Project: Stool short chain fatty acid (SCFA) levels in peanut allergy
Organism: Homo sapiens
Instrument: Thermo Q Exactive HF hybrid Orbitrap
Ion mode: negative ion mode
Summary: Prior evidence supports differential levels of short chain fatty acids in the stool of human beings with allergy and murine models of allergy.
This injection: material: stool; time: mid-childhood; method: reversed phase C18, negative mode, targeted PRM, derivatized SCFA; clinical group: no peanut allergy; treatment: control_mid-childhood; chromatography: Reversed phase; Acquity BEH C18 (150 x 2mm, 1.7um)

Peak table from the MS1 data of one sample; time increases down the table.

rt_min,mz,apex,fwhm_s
8.41,337.153,3.4e4,3
8.41,305.137,3.4e4,2
8.41,367.128,3.3e4,14
8.41,172.072,3.3e4,21
8.41,352.128,3.2e4,2
8.41,202.082,3.2e4,2
8.41,318.121,3.1e4,10
8.41,191.076,3.1e4,7
8.41,298.142,3.1e4,7
8.41,178.025,2.9e4,5
8.41,251.090,2.9e4,5
8.41,231.063,2.9e4,2
8.41,199.083,2.9e4,5
8.41,357.143,3.7e4,2
8.43,150.030,4.7e4,8
8.43,215.076,4.2e4,4
8.43,358.127,4.1e4,2
8.43,156.031,4.0e4,7
8.43,170.035,3.7e4,7
8.43,151.025,3.4e4,6
8.43,290.116,3.2e4,4
8.43,293.127,3.2e4,4
8.43,186.044,2.9e4,2
8.43,311.101,2.9e4,3
8.43,363.133,2.8e4,3
8.43,189.061,3.1e4,2
8.44,241.073,4.0e4,11
8.44,260.090,3.9e4,14
8.44,221.800,3.1e4,3
8.44,325.184,2.0e4,3
8.45,378.144,3.0e4,5
8.45,236.929,2.8e4,4
8.45,174.025,2.4e4,2
8.46,215.034,2.5e4,3
8.47,275.919,3.4e4,5
8.48,173.925,3.5e4,31
8.48,229.109,3.1e4,7
8.48,302.137,2.9e4,3
8.48,349.117,3.0e4,2
8.48,263.115,2.9e4,10
8.48,291.085,2.8e4,4
8.48,302.126,2.8e4,4
8.49,199.083,3.3e4,8
8.49,357.143,3.1e4,7
8.49,198.067,2.8e4,2
8.49,362.149,2.3e4,1
8.49,230.078,2.6e4,8
8.49,206.972,2.3e4,5
8.50,191.019,3.1e4,12
8.50,199.039,3.2e4,4
8.50,187.006,3.0e4,6
8.50,174.025,2.8e4,3
8.51,215.076,3.0e4,4
8.51,155.991,2.6e4,3
8.52,347.138,3.0e4,5
8.52,188.067,3.0e4,5
8.53,213.063,3.6e4,10
8.53,177.066,3.4e4,7
8.53,280.132,3.2e4,6
8.53,356.148,2.6e4,5
8.53,305.137,3.4e4,4
8.53,348.133,3.4e4,12
8.53,202.082,2.7e4,2
8.55,363.133,3.0e4,5
8.55,325.184,2.8e4,2
8.55,279.121,3.1e4,4
8.56,178.977,3.9e4,11
8.56,205.936,3.6e4,10
8.56,195.977,2.5e4,5
8.56,310.116,4.1e4,6
8.56,311.101,3.9e4,5
8.56,332.111,3.6e4,10
8.56,185.058,3.6e4,3
8.56,324.133,3.0e4,11
8.56,175.051,2.8e4,2
8.57,227.057,3.6e4,26
8.57,341.148,3.3e4,9
8.57,290.101,2.8e4,3
8.57,167.093,2.7e4,2
8.57,210.063,2.7e4,6
8.58,200.082,3.3e4,2
8.58,350.148,3.3e4,5
8.58,223.798,3.3e4,6
8.59,260.916,2.8e4,11
8.60,365.148,3.3e4,3
8.60,171.040,2.6e4,2
8.61,163.025,4.2e4,15
8.61,156.031,3.7e4,4
8.61,332.111,3.7e4,6
8.61,345.132,3.4e4,8
8.61,296.100,2.9e4,1
8.62,215.076,3.7e4,6
8.62,156.077,3.6e4,14
8.62,209.058,3.5e4,13
8.62,311.101,3.3e4,3
8.62,305.137,3.2e4,4
8.62,171.077,2.7e4,3
8.62,254.069,4.5e4,25
8.62,202.082,3.9e4,1
8.62,279.121,3.8e4,2
8.62,366.143,3.7e4,15
8.62,318.121,3.6e4,4
8.62,261.074,3.6e4,5
8.62,300.110,3.6e4,4
8.62,172.072,3.5e4,21
8.62,362.148,3.5e4,3
8.62,347.138,3.2e4,5
8.62,180.088,3.2e4,13
8.62,265.121,3.1e4,10
8.62,280.132,3.1e4,3
8.62,381.143,3.1e4,3
8.62,189.061,3.0e4,5
8.63,336.122,4.6e4,25
8.63,329.137,4.0e4,14
8.63,363.133,3.9e4,7
8.63,231.063,3.4e4,7
8.63,199.083,3.4e4,5
8.63,367.127,3.3e4,3
8.63,291.085,3.0e4,2
8.63,282.121,3.0e4,1
8.63,221.087,2.9e4,4
8.63,284.115,4.2e4,24
8.63,263.079,3.8e4,12
8.63,352.128,3.5e4,23
8.63,150.030,3.4e4,8
8.65,281.950,3.5e4,11
8.66,174.030,3.9e4,2
8.66,199.082,3.6e4,5
8.66,232.914,3.6e4,4
8.66,178.977,3.0e4,2
8.66,156.077,2.9e4,4
8.68,236.094,4.1e4,12
8.68,251.090,3.0e4,2
8.68,344.148,4.2e4,6
8.68,273.074,3.9e4,3
8.68,324.132,3.9e4,3
8.68,344.111,3.8e4,8
8.68,212.983,3.3e4,19
8.68,196.083,3.2e4,4
8.68,341.112,3.1e4,2
8.68,337.153,3.0e4,3
8.68,308.100,2.9e4,3
8.69,185.058,3.1e4,6
8.70,298.142,3.5e4,4
8.70,177.066,4.5e4,12
8.71,195.976,3.0e4,3
8.73,209.058,4.3e4,2
8.73,318.121,4.3e4,5
8.73,282.100,4.1e4,31
8.73,170.035,3.9e4,13
8.73,171.040,3.8e4,8
8.73,341.112,3.8e4,1
8.73,218.057,3.5e4,4
8.73,175.051,3.3e4,4
8.73,322.142,3.0e4,9
8.74,263.115,4.1e4,13
8.74,310.116,3.6e4,10
8.74,258.916,3.4e4,8
8.74,281.127,3.4e4,8
8.74,189.061,3.2e4,2
8.74,265.121,2.8e4,1
8.75,163.025,4.3e4,3
8.75,290.101,4.2e4,12
8.75,251.090,4.1e4,9
8.75,161.056,4.1e4,30
8.75,281.090,3.9e4,7
8.75,198.067,3.7e4,9
8.75,347.138,3.6e4,4
8.75,229.109,3.6e4,3
8.75,185.068,3.4e4,5
8.75,262.085,3.2e4,2
8.75,381.143,3.1e4,3
8.75,160.087,2.9e4,5
8.75,259.131,2.8e4,3
8.76,236.929,2.6e4,7
8.77,225.055,3.1e4,8
8.77,358.127,4.4e4,8
8.77,222.052,4.1e4,4
8.77,230.078,3.9e4,2
8.77,213.063,3.7e4,10
8.77,199.039,3.2e4,12
8.77,329.112,3.2e4,3
8.77,191.019,2.8e4,5
8.78,178.977,3.2e4,3
8.79,332.111,4.2e4,9
8.79,199.083,3.5e4,3
8.79,221.087,2.7e4,1
8.80,260.916,3.5e4,4
8.80,232.914,2.7e4,3
8.80,229.109,3.2e4,4
8.80,234.088,2.9e4,3
8.80,308.998,2.8e4,4
8.83,333.132,4.2e4,31
8.83,163.025,3.2e4,5
8.83,279.121,2.8e4,1
8.83,299.101,2.6e4,2
8.84,198.067,4.8e4,4
8.84,298.142,4.4e4,4
8.84,281.079,4.4e4,7
8.84,311.101,4.1e4,10
8.84,209.058,4.1e4,6
8.84,334.127,4.1e4,3
8.84,266.079,4.0e4,5
8.84,366.143,3.9e4,10
8.84,378.144,3.9e4,6
8.84,199.083,3.8e4,5
8.84,189.061,3.8e4,5
8.84,349.117,3.6e4,4
8.84,280.132,3.3e4,13
8.84,282.121,3.0e4,5
8.85,341.148,4.8e4,22
8.85,153.049,4.3e4,29
8.85,266.105,4.3e4,22
8.85,261.074,4.1e4,4
8.85,346.127,4.1e4,28
8.85,356.148,4.1e4,2
8.85,290.116,3.9e4,6
8.85,324.133,3.8e4,4
8.85,156.077,3.8e4,2
8.85,265.121,3.5e4,10
8.85,295.131,3.3e4,5
8.85,281.127,3.2e4,3
8.86,348.133,4.4e4,9
8.86,363.133,4.3e4,6
8.86,300.110,3.9e4,8
8.86,171.040,3.3e4,3
8.86,178.977,4.1e4,5
8.90,279.121,3.5e4,2
8.90,213.063,3.8e4,6
8.90,180.088,3.1e4,4
8.90,231.063,3.1e4,2
8.90,156.077,2.9e4,1
8.91,315.133,3.1e4,3
8.92,186.044,2.7e4,6
8.92,281.089,3.6e4,2
8.92,247.103,3.5e4,3
8.92,263.115,3.1e4,4
8.94,329.137,4.3e4,10
8.94,310.117,4.1e4,7
8.94,322.142,3.9e4,4
8.94,185.067,3.8e4,7
8.94,291.085,3.5e4,4
8.94,230.078,3.9e4,2
8.94,212.983,3.6e4,5
8.94,352.128,3.4e4,2
8.95,324.133,3.9e4,3
8.96,344.111,4.5e4,3
8.96,290.101,4.3e4,16
8.96,261.074,4.2e4,7
8.96,205.092,4.1e4,5
8.96,356.148,3.7e4,4
8.96,161.071,3.4e4,4
8.96,221.087,3.4e4,4
8.96,188.067,4.3e4,3
8.97,256.103,3.8e4,2
8.97,362.149,3.5e4,9
8.97,315.133,3.4e4,4
8.97,358.127,4.7e4,18
8.97,273.074,4.6e4,5
8.97,366.143,4.6e4,4
8.97,345.132,4.4e4,4
8.97,198.067,4.3e4,6
8.97,175.051,4.1e4,3
8.97,279.121,3.9e4,4
8.97,244.103,3.8e4,4
8.97,323.101,3.7e4,2
8.97,185.067,3.3e4,3
8.98,337.153,4.7e4,6
8.98,300.110,4.4e4,12
8.98,180.088,4.3e4,3
8.98,161.056,4.2e4,8
8.98,352.128,3.9e4,5
9.00,194.924,3.8e4,10
9.02,233.984,4.5e4,33
9.03,213.063,4.5e4,12
9.03,265.121,4.5e4,9
9.03,281.079,4.2e4,8
9.03,175.959,4.2e4,14
9.03,205.092,4.2e4,2
9.03,199.082,4.1e4,8
9.03,329.137,4.1e4,10
9.03,247.103,3.7e4,2
9.03,163.098,3.5e4,3
9.03,161.065,4.6e4,5
9.03,364.128,3.6e4,4
9.03,259.131,3.5e4,3
9.03,301.142,3.3e4,2
9.04,321.132,4.1e4,4
9.06,160.087,3.7e4,3
9.06,357.143,4.6e4,10
9.06,238.110,4.4e4,6
9.06,164.956,4.2e4,8
9.06,281.090,4.2e4,10
9.06,276.074,3.4e4,3
9.07,322.142,4.1e4,7
9.07,151.025,3.6e4,2
9.08,233.931,3.9e4,10
9.08,247.001,3.9e4,3
9.08,174.049,4.7e4,38
9.08,401.122,4.2e4,3
9.08,233.115,4.2e4,16
9.08,324.133,3.9e4,2
9.08,256.103,3.2e4,5
9.09,356.148,4.8e4,14
9.09,205.092,4.4e4,2
9.09,310.116,4.2e4,4
9.09,231.063,4.2e4,10
9.09,200.082,4.1e4,8
9.09,349.117,4.1e4,3
9.09,301.117,4.1e4,3
9.09,259.131,4.1e4,3
9.09,318.121,3.9e4,18
9.09,302.126,3.9e4,10
9.09,221.087,3.9e4,4
9.09,241.050,3.8e4,4
9.09,168.056,3.7e4,3
9.10,345.132,3.7e4,10
9.11,194.924,3.9e4,6
9.11,285.909,3.7e4,5
9.11,303.914,3.5e4,3
9.12,188.067,4.4e4,19
9.12,225.055,3.3e4,2
9.13,221.087,4.1e4,3
9.13,189.060,3.8e4,4
9.13,349.117,3.3e4,1
9.14,161.056,4.3e4,8
9.14,247.001,3.8e4,5
9.14,229.120,3.6e4,5
9.14,202.081,3.3e4,3
9.14,163.098,3.7e4,4
9.14,205.092,3.6e4,3
9.14,178.977,3.0e4,6
9.15,233.931,3.1e4,3
9.16,349.153,3.3e4,3
9.17,321.132,4.0e4,6
9.17,296.100,3.8e4,2
9.17,161.065,3.5e4,3
9.18,347.138,3.7e4,2
9.20,281.079,4.8e4,5
9.20,172.072,4.6e4,24
9.20,233.115,4.4e4,6
9.20,266.105,4.3e4,2
9.20,175.051,4.0e4,3
9.20,305.137,4.0e4,7
9.20,212.983,3.9e4,6
9.20,313.142,3.7e4,2
9.21,227.057,4.3e4,9
9.21,156.077,4.3e4,8
9.21,350.148,4.1e4,13
9.21,292.132,3.7e4,2
9.22,364.128,4.5e4,3
9.22,281.090,4.2e4,4
9.22,279.121,3.8e4,4
9.23,255.110,4.4e4,43
9.23,230.078,3.2e4,3
9.25,324.133,4.2e4,9
9.25,242.116,4.0e4,6
9.26,281.127,4.4e4,11
9.27,251.090,4.6e4,3
9.27,345.132,4.5e4,8
9.27,296.100,4.2e4,5
9.28,310.931,3.9e4,3
9.29,174.086,4.7e4,6
9.29,321.132,4.5e4,3
9.29,315.133,4.4e4,2
9.29,175.051,4.7e4,3
9.29,203.939,3.8e4,3
9.29,334.117,3.4e4,5
9.30,301.142,4.8e4,4
9.30,364.128,4.3e4,4
9.30,382.139,3.7e4,4
9.30,347.138,4.7e4,10
9.30,201.097,4.6e4,4
9.30,180.088,4.2e4,12
9.33,337.153,4.7e4,17
9.33,170.035,4.7e4,10
9.33,281.090,4.5e4,5
9.33,230.078,4.3e4,4
9.33,161.065,4.1e4,4
9.34,340.153,4.0e4,4
9.35,182.093,4.6e4,4
9.35,160.087,4.3e4,4
9.35,198.067,4.2e4,2
9.36,212.983,4.6e4,2
9.37,310.931,3.9e4,2
9.38,184.915,4.6e4,7
9.41,247.161,4.4e4,4
9.42,282.128,4.7e4,3
9.43,175.959,4.7e4,4
9.44,241.050,3.8e4,2
9.45,233.985,4.3e4,2
9.47,251.090,4.7e4,10
9.47,170.035,4.5e4,4
9.47,381.143,4.5e4,3
9.47,303.111,4.5e4,5
9.47,279.121,4.4e4,3
9.51,263.115,4.7e4,3
9.53,281.127,4.8e4,2
9.53,292.132,4.7e4,6
9.53,244.103,4.6e4,8
